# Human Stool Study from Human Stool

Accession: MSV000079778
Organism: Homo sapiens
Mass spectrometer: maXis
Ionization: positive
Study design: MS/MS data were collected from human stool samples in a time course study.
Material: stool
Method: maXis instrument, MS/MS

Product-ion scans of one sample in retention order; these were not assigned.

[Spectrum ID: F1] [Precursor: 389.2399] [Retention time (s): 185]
173.1297: 100
120.0828: 36
128.1070: 28
201.1242: 26
136.0758: 24
101.0733: 22
143.1190: 21
175.1237: 20
162.0621: 19
231.1103: 19
144.0756: 18
196.0676: 16
263.1315: 16
155.1215: 16
156.0881: 15
288.2074: 15
232.1186: 15
308.1853: 15
370.1306: 15
137.1162: 14
295.1018: 14
101.8857: 14
277.1360: 14
199.1047: 14
324.1633: 14
377.2640: 13
105.0723: 13
387.2033: 13
134.9717: 13
149.0276: 13
240.1476: 13
301.0801: 13
318.1717: 13
173.0891: 12
179.0737: 12
280.1122: 12

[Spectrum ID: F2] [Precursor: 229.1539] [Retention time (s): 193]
181.0760: 100
154.0654: 58
199.0872: 45
200.0903: 21
182.0785: 21
155.0668: 8
227.0782: 6
180.0654: 5
141.0563: 4
153.0568: 4
127.0554: 3
158.0935: 3
180.9914: 3
209.0698: 3
179.0606: 3
208.0838: 3
174.1019: 2
207.0786: 2
117.0845: 2
146.0796: 2
142.0927: 2
145.0659: 2
119.0521: 2
130.0603: 2
141.0214: 2
152.0494: 2
156.1205: 2
120.0518: 2
142.0657: 2
164.0853: 2
120.0823: 2
128.0495: 2
153.9154: 2
172.8957: 2
208.9707: 2
134.0559: 2

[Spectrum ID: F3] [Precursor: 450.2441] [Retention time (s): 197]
120.0818: 100
215.1393: 43
265.1529: 31
173.1257: 27
136.0753: 25
187.1085: 18
159.9686: 17
129.0995: 17
207.1138: 17
298.1349: 16
245.0936: 15
155.0831: 15
246.1263: 15
284.1203: 15
228.0983: 14
223.0986: 14
161.0920: 13
103.0557: 13
171.0865: 13
281.0711: 13
213.0731: 12
158.0946: 12
243.1386: 12
395.1565: 12
132.1039: 12
331.0096: 12
353.0604: 12
167.0815: 12
142.0713: 12
315.1734: 11
269.1043: 11
270.0746: 11
426.2039: 11
448.1878: 11
138.0898: 11
226.1183: 11

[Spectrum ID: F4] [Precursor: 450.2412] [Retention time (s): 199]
120.0808: 100
207.1107: 52
412.1872: 35
215.1391: 33
225.0346: 27
141.0697: 26
130.0614: 25
155.0822: 24
129.1035: 23
186.1176: 23
235.1068: 22
187.1130: 21
246.1290: 21
315.1812: 20
103.0555: 20
235.1361: 20
116.0736: 19
265.1540: 19
143.0857: 18
429.6521: 18
121.1169: 18
158.0978: 18
263.1401: 18
450.2409: 18
353.1499: 17
229.7796: 17
133.0755: 16
318.1511: 16
214.1254: 16
387.1876: 16
154.9875: 16
319.1085: 16
430.2333: 16
122.0792: 15
136.0776: 15
267.1158: 15

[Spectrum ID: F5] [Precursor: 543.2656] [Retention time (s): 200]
279.1337: 100
110.0722: 35
280.1372: 24
336.2030: 22
439.1545: 19
195.0885: 19
510.1956: 17
167.0945: 17
393.2207: 14
522.2756: 12
171.1512: 10
138.0649: 8
337.2080: 8
318.1923: 8
482.1815: 8
340.6716: 7
136.0744: 7
182.0804: 7
209.1409: 7
229.1573: 7
538.2195: 7
324.1313: 6
388.1683: 6
308.2113: 6
476.2086: 6
302.0953: 6
319.1923: 6
323.1482: 6
421.1394: 6
364.1214: 6
503.1876: 6
465.1890: 5
223.0962: 5
405.1772: 5
106.9923: 5
229.1175: 5

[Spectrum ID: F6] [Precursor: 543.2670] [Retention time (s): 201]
279.1342: 100
110.0723: 35
336.2031: 24
439.1575: 22
280.1364: 21
195.0881: 18
511.1998: 9
510.1906: 8
324.1314: 8
237.1339: 7
322.1541: 7
306.1212: 7
182.0825: 7
187.0699: 7
209.1402: 6
538.2292: 6
482.1975: 6
373.1362: 6
196.0954: 5
265.1303: 5
341.1542: 5
423.2076: 5
167.0912: 5
171.1515: 5
476.2156: 4
421.1447: 4
136.0752: 4
522.2655: 4
302.1020: 4
394.2251: 4
483.2123: 4
318.1927: 4
440.1624: 4
164.1206: 4
229.1540: 3
215.1377: 3

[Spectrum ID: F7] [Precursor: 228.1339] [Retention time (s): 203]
181.0764: 100
199.0860: 68
154.0650: 54
182.0786: 27
209.0713: 15
200.0888: 13
153.0579: 8
155.0662: 6
183.0838: 6
180.0642: 5
109.0655: 5
127.0564: 4
171.0605: 4
156.0906: 4
127.0863: 4
145.0634: 3
149.0965: 3
181.0384: 3
158.0812: 3
188.9688: 3
174.9850: 3
159.0498: 3
199.0009: 3
215.1096: 3
131.0655: 3
192.1159: 3
135.0248: 3
74.0710: 2
104.0824: 2
117.0737: 2
126.0465: 2
145.9307: 2
154.0990: 2
199.0318: 2
135.8668: 2
152.0504: 2

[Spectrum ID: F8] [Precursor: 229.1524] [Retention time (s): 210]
181.0769: 100
199.0867: 41
154.0669: 35
182.0751: 25
183.0804: 20
200.0831: 18
72.0914: 15
123.0738: 15
159.1250: 13
211.0705: 13
95.0600: 13
159.0046: 12
189.0616: 12
170.9617: 11
131.0863: 11
120.0777: 11
185.0475: 10
100.9321: 10
140.9977: 10
163.0403: 10
195.9478: 10
125.0664: 10
138.1003: 10
164.9034: 10
188.9250: 10
155.0679: 10
156.0682: 10
97.9676: 10
130.0607: 10
139.0220: 10
158.0236: 10
195.0862: 10
195.9701: 10
152.1154: 10
164.9800: 10
166.0566: 9

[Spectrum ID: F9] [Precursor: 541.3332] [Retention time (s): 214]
229.1552: 100
101.0702: 41
157.1325: 40
185.1282: 24
209.0929: 24
339.2001: 24
181.1008: 21
230.1537: 20
242.1511: 17
215.1374: 17
136.0769: 16
313.1853: 15
340.2034: 15
187.1062: 13
132.1047: 13
285.0150: 13
183.1486: 12
410.2314: 12
228.1349: 12
182.1326: 11
330.1558: 10
539.3096: 10
226.1128: 10
122.0700: 9
336.1944: 9
273.1622: 9
110.0732: 9
320.0776: 9
283.1169: 8
520.1798: 8
301.1090: 8
158.1368: 8
174.0917: 8
482.2384: 8
496.2856: 8
298.1822: 8

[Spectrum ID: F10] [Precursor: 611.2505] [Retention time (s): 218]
611.2493: 100
417.1696: 31
156.0102: 28
120.0827: 21
307.0038: 18
268.1382: 18
285.0219: 17
136.0759: 17
306.1396: 17
325.1620: 16
542.2358: 15
229.1538: 15
193.0975: 14
334.1190: 14
329.1115: 14
309.0013: 14
444.1676: 14
228.1549: 13
551.2206: 13
170.1410: 12
327.2253: 12
509.6503: 12
216.0927: 12
374.9081: 11
523.6154: 11
152.0686: 11
269.1050: 11
218.9452: 11
252.1559: 11
506.7466: 11
172.0651: 11
267.1099: 11
321.2335: 11
217.0849: 11
294.0981: 11
295.1497: 11

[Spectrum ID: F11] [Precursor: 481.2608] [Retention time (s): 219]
481.2617: 100
136.0771: 14
143.1154: 11
194.1195: 10
235.1463: 9
156.0093: 9
209.0929: 8
120.0812: 8
289.1118: 8
325.0938: 8
363.1513: 8
193.0892: 7
187.1078: 7
342.1419: 7
290.0285: 7
378.9989: 7
100.0798: 6
253.0215: 6
340.6581: 6
248.1601: 6
249.0964: 6
130.0634: 6
223.1091: 6
352.1140: 6
418.2366: 6
479.2178: 6
46.9095: 6
257.1199: 6
300.0835: 6
358.9823: 6
376.0713: 6
257.2124: 6
286.7037: 6
351.0528: 6
280.0483: 5
299.1186: 5

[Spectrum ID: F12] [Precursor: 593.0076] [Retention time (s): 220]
307.0020: 100
308.9974: 48
308.0038: 14
309.9993: 7
263.1037: 7
249.1570: 4
156.0111: 3
325.0111: 3
287.0162: 3
310.9968: 3
215.1345: 3
187.1408: 2
311.1346: 2
188.1520: 2
217.1165: 2
120.0797: 2
378.9930: 2

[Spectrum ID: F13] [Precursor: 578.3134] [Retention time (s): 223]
279.1309: 100
280.1366: 33
183.1106: 16
378.1964: 12
201.1222: 11
173.1292: 10
229.1544: 8
282.1838: 7
120.0799: 7
157.0974: 6
116.0699: 5
197.1264: 5
229.1212: 5
182.0893: 5
221.0765: 5
295.1736: 5
129.1028: 5
217.1544: 5
187.1060: 5
171.9241: 4
108.0436: 4
169.1319: 4
241.1149: 4
265.1561: 4
281.1352: 4
518.1255: 4
283.1843: 4
287.1423: 4
341.8217: 4
179.1236: 4
234.1354: 4
129.0647: 4
313.1979: 4
115.9554: 4
274.1484: 4
328.2440: 4

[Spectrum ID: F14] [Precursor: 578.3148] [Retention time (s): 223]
279.1316: 100
201.1257: 23
183.1115: 21
280.1404: 20
120.0809: 14
173.1259: 11
187.1419: 11
171.1094: 10
415.1836: 10
215.1411: 9
216.1108: 9
237.1622: 8
159.0759: 7
182.0780: 7
184.1156: 7
197.1277: 7
136.0759: 7
362.2031: 7
169.1370: 6
331.1208: 6
364.1510: 6
157.1314: 6
297.1190: 6
174.1284: 6
281.1379: 6
285.0244: 6
183.1404: 6
299.1709: 6
287.0201: 5
374.1001: 5
385.6955: 5
240.1007: 5
510.2516: 5
182.1157: 5
185.0891: 5
405.1611: 5

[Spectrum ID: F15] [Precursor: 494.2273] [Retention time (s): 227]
194.1169: 100
149.0812: 36
229.1539: 34
107.0733: 33
230.1537: 29
136.0775: 28
173.1202: 26
110.0730: 24
184.1117: 21
175.0415: 21
148.0788: 20
253.1641: 20
120.0817: 19
213.0626: 18
257.0946: 18
213.1314: 18
150.0897: 18
195.1220: 18
215.1347: 17
376.1873: 17
351.0846: 16
408.1436: 16
181.1408: 15
230.0912: 15
315.6835: 15
337.2028: 15
185.0952: 14
307.0134: 14
229.1981: 14
261.1615: 14
274.1227: 14
227.1789: 14
349.0449: 14
203.0930: 13
238.1523: 13
281.1417: 13

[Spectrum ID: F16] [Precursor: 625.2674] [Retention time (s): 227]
622.0278: 100
625.2659: 73
623.0333: 36
540.0051: 20
425.1639: 19
120.0777: 17
373.9699: 17
558.0080: 16
341.1943: 15
622.1509: 15
173.0941: 15
201.1198: 14
235.0611: 14
183.0748: 13
156.0134: 13
248.1102: 13
306.9940: 13
349.9590: 13
562.1194: 13
188.0788: 13
424.6804: 12
417.1722: 12
231.1069: 12
551.2297: 12
286.1387: 12
367.0599: 11
547.1956: 11
425.1024: 11
269.9328: 11
273.0804: 11
347.1053: 11
195.0804: 11
453.7031: 11
509.2246: 11
247.1124: 11
337.1537: 11

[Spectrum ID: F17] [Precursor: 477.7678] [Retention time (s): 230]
475.2253: 100
476.2310: 89
129.1033: 66
260.1927: 62
472.2730: 56
155.0809: 50
244.1320: 38
188.1035: 33
129.0708: 32
195.0761: 31
341.1854: 30
323.1651: 29
185.0960: 28
171.0768: 28
136.0784: 25
226.1212: 25
375.2159: 25
183.1470: 25
339.2173: 24
325.1556: 24
357.2253: 24
167.1172: 23
216.0954: 23
213.0876: 22
243.1789: 21
108.0836: 21
300.1331: 21
224.1045: 21
240.1768: 21
147.1142: 20
454.2880: 20
156.0144: 20
277.1150: 20
141.0994: 20
210.0844: 20
127.0852: 19

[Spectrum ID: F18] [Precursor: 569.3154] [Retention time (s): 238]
569.3156: 100
171.1142: 11
159.0790: 8
165.0967: 7
302.1544: 6
229.1551: 6
235.1107: 6
195.1117: 6
359.0734: 6
182.0910: 6
213.1566: 6
277.1432: 6
346.1813: 5
220.0918: 5
385.6701: 5
401.1759: 5
136.0793: 5
443.7842: 5
519.1605: 5
261.0629: 5
177.1058: 5
230.1146: 5
223.0802: 5
273.0616: 5
347.0880: 5
374.6634: 5
388.6543: 5
299.1008: 4
477.1514: 4
318.0908: 4
343.1958: 4
145.0678: 4
197.2471: 4
251.1039: 4
200.0835: 4
236.0962: 4

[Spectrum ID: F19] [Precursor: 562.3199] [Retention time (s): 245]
215.1379: 100
120.0821: 48
302.1699: 41
261.1598: 36
185.1626: 28
136.0770: 27
235.1046: 25
216.1381: 23
195.0789: 23
229.1523: 21
233.1648: 21
185.0942: 20
234.1654: 19
157.1312: 18
332.1642: 18
157.0979: 18
280.1442: 18
206.1131: 18
321.1331: 17
147.0767: 16
206.1337: 16
187.1466: 15
322.1288: 15
312.1337: 15
262.1652: 14
303.1802: 14
449.2351: 14
471.6649: 14
130.0661: 14
201.0672: 13
524.1396: 13
183.0858: 13
186.0952: 13
244.0942: 13
276.1441: 13
192.0718: 13

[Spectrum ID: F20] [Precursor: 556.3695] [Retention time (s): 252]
217.1185: 100
227.1744: 42
199.1797: 37
218.1217: 14
330.2046: 11
187.1034: 8
200.1813: 8
229.1531: 8
228.1765: 7
183.1511: 6
199.1045: 6
182.0760: 5
170.0585: 5
233.1667: 4
344.1770: 4
213.1213: 4
298.1348: 4
242.1489: 4
422.2514: 4
230.1554: 4
228.1314: 4
452.1809: 4
439.0101: 4
337.1768: 4
338.1505: 4
75.0080: 4
396.1427: 4
169.1385: 4
155.0826: 4
243.1307: 4
259.0493: 4
360.2112: 4
468.1580: 4
110.0688: 4
271.0121: 4
231.1134: 3

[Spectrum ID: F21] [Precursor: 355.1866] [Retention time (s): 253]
196.0974: 100
199.1799: 28
180.0659: 28
136.0778: 21
138.0538: 17
152.0697: 12
212.0926: 12
197.0998: 11
181.0662: 10
140.0740: 10
198.1131: 9
196.1354: 8
199.0807: 8
150.0388: 8
184.0599: 7
126.0918: 7
212.1250: 7
165.0583: 7
222.1427: 7
200.0954: 6
206.0843: 6
197.0656: 6
150.0915: 6
161.0112: 6
228.0624: 6
198.0738: 6
162.0773: 6
131.0927: 6
147.0397: 6
223.0056: 5
353.1947: 5
97.0764: 5
124.0820: 5
214.0553: 5
284.1555: 5
190.0688: 5

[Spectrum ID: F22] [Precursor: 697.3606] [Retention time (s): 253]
697.3614: 100
201.1201: 29
442.2521: 24
458.2412: 24
159.0913: 20
457.2499: 19
285.1213: 18
129.1021: 18
360.2112: 17
185.0914: 17
397.2078: 17
436.1037: 17
601.8340: 17
284.1191: 16
325.1268: 16
619.2202: 15
247.1191: 15
408.1675: 15
475.2809: 15
136.0727: 15
383.6538: 15
291.1273: 15
398.2155: 15
365.1347: 14
378.1606: 14
412.1824: 14
375.2039: 14
466.2070: 14
86.8853: 14
196.1010: 14
460.2774: 14
183.1492: 13
303.0799: 13
584.3253: 13
331.1327: 13
377.6737: 13

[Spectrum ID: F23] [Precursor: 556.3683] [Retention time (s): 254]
229.1538: 100
217.1172: 44
230.1574: 20
227.1771: 19
129.1044: 12
541.2630: 11
183.1505: 11
284.1217: 11
200.1854: 10
120.0803: 10
355.1591: 9
199.1837: 9
412.1996: 8
239.0891: 8
350.1313: 8
244.1260: 7
227.1048: 7
301.1521: 7
330.1988: 7
197.0916: 7
199.1137: 7
182.0790: 7
523.2277: 6
494.2257: 6
396.1702: 6
553.3155: 6
193.0962: 6
195.1092: 6
384.1831: 6
102.0543: 6
127.0893: 6
159.0926: 6
541.2045: 5
197.1252: 5
467.2433: 5
85.8858: 5

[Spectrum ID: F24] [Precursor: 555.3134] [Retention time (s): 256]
229.1539: 100
217.1180: 28
230.1577: 15
227.1759: 12
199.1797: 12
227.1025: 10
240.1329: 10
330.2016: 9
355.1607: 8
284.1230: 8
541.2632: 6
454.2268: 6
315.1599: 6
155.0814: 6
231.1573: 5
182.0821: 5
199.1081: 5
413.1665: 5
367.1606: 5
183.1494: 4
129.1051: 4
523.1990: 4
218.1215: 4
553.2637: 4
161.0969: 4
483.2528: 4
183.1148: 4
397.1996: 4
409.2249: 4
259.1120: 4
164.0708: 4
185.1673: 4
395.1552: 4
489.7592: 4
200.1393: 4
326.2040: 4

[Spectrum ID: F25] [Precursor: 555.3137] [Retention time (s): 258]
229.1543: 100
199.1797: 27
217.1165: 25
120.0798: 15
200.1347: 15
155.0840: 14
136.0775: 14
227.1750: 13
228.1322: 13
230.1553: 13
395.1568: 13
355.1614: 13
284.1214: 11
311.1409: 11
207.1156: 10
183.1493: 10
200.1757: 10
254.1077: 10
274.1164: 10
354.0744: 10
230.1073: 10
229.1115: 9
215.1375: 9
337.1617: 9
541.2603: 9
153.0165: 9
211.1476: 9
495.2461: 9
103.0527: 9
189.1218: 9
197.1252: 9
342.0875: 9
139.0830: 8
209.0880: 8
376.1537: 8
129.1005: 8

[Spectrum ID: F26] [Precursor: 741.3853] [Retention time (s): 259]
741.3849: 100
476.1735: 12
120.0865: 11
300.1803: 11
250.1119: 11
279.1363: 11
334.1530: 10
738.4245: 10
622.4537: 10
400.1681: 10
422.1815: 9
68.9584: 9
285.9036: 9
440.1140: 9
139.1133: 9
313.1459: 9
348.1506: 9
329.9794: 8
602.2966: 8
482.2241: 8
504.2536: 8
593.0781: 8
652.7068: 8
696.1928: 8
457.6664: 8
379.2742: 8
429.9772: 8
594.8123: 8
629.0121: 8
158.0835: 8
182.0832: 8
205.1027: 8
211.0877: 8
437.7818: 8
494.6981: 8
588.3098: 8

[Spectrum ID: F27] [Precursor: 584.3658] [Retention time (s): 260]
229.1553: 100
199.1811: 53
273.0760: 38
181.0949: 28
227.1759: 21
230.1561: 21
209.0921: 20
355.2819: 19
153.0208: 17
337.3902: 15
202.1244: 15
201.1211: 15
136.0743: 15
293.1073: 14
255.1066: 13
259.1226: 13
358.1900: 12
215.1444: 12
458.0790: 12
141.1203: 11
243.1282: 11
267.0829: 11
144.1041: 11
155.0821: 11
208.1093: 11
386.1052: 11
129.0986: 11
381.0880: 11
282.0836: 11
317.1496: 11
370.1780: 11
433.2023: 11
130.0772: 11
141.1015: 11
183.1573: 11
223.1686: 11

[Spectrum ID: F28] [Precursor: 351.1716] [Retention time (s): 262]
196.0973: 100
131.0707: 22
136.0723: 22
159.0920: 21
130.0634: 19
197.0958: 18
120.0875: 18
190.0809: 15
337.2013: 14
225.1721: 13
114.9628: 12
194.0275: 12
139.0809: 12
126.0923: 11
143.0113: 11
166.0878: 11
146.0678: 11
163.0823: 11
287.1526: 10
259.0977: 10
301.1669: 10
162.9899: 10
313.1890: 10
137.0861: 10
245.0210: 10
92.1067: 10
144.0782: 10
254.0195: 10
257.1688: 10
129.0781: 10
214.1241: 10
227.0822: 10
250.1642: 10
320.6519: 10
217.0970: 9
199.1499: 9

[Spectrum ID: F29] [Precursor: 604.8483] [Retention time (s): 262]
229.1558: 100
215.1351: 17
230.1044: 16
529.1310: 15
343.1736: 15
188.0725: 15
269.0298: 15
322.1271: 14
487.2339: 14
317.1483: 14
194.1383: 14
228.1392: 14
341.1183: 14
546.1702: 13
419.1575: 13
338.1985: 13
152.0692: 13
166.1185: 13
287.1695: 13
127.0373: 13
603.2336: 13
101.0769: 12
371.1988: 12
341.1858: 12
444.2406: 12
230.1497: 12
327.0980: 12
436.6732: 12
367.0992: 12
199.0714: 12
355.2491: 12
136.0779: 12
332.0852: 12
342.8570: 12
440.5281: 12
197.8141: 11

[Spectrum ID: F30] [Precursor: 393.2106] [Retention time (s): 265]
351.1704: 100
190.0861: 88
120.0822: 27
118.0647: 26
144.0830: 16
164.0695: 15
146.0957: 11
130.0659: 9
132.0806: 8
235.1104: 7
226.1239: 7
191.1001: 7
233.1641: 6
223.1543: 6
155.0802: 6
307.1379: 5
271.1183: 5
393.2099: 5
309.1550: 5
335.1602: 5
233.0395: 5
109.0665: 5
327.1681: 4
131.0718: 4
267.1299: 4
374.1554: 4
329.1829: 4
225.2377: 4
325.0902: 4
347.1933: 4
174.1737: 4
273.0581: 4
279.1711: 4
99.0458: 4
117.0713: 4
117.0931: 4
